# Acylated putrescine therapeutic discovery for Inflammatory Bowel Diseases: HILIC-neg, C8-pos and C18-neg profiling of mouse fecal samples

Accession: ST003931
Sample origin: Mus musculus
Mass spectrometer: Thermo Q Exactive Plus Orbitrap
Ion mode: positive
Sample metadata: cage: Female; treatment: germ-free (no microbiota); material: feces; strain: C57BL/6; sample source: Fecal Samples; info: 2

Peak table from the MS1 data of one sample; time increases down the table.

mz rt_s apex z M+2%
668.996 512 2.5e5 - -
786.580 512 2.2e5 - -
740.524 512 1.1e6 1 15
872.540 512 6.9e5 1 19
764.559 512 6.5e5 1 61
599.703 512 5.8e5 - -
793.257 512 4.7e5 - -
808.267 512 4.6e5 1 -
889.530 512 4.5e5 1 31
692.559 512 3.0e5 - -
733.577 512 2.5e5 - -
857.300 512 2.2e5 - -
658.240 513 4.5e5 - -
599.450 513 4.1e5 - -
820.526 513 2.5e5 - -
546.525 513 5.1e5 - -
647.484 513 3.4e5 - -
587.442 513 2.3e5 - -
793.592 513 6.3e5 3 -
647.233 513 5.1e5 - -
657.989 513 3.3e5 - -
610.960 513 4.4e5 - -
582.510 514 1.3e6 1 -
538.520 514 1.2e6 1 -
564.536 514 1.2e6 1 15
586.439 514 6.3e5 - -
588.445 514 5.7e5 - -
560.502 514 4.8e5 - -
728.620 514 4.7e5 1 18
722.512 514 4.7e5 1 -
856.631 514 2.2e5 - -
646.541 514 1.1e6 1 13
647.734 514 2.6e5 - -
871.642 514 2.2e5 - -
646.983 514 3.2e5 - -
842.290 514 3.1e5 - -
653.455 515 1.3e6 1 14
588.696 515 6.9e5 2 -
588.947 515 5.0e5 - -
636.226 515 4.3e5 - -
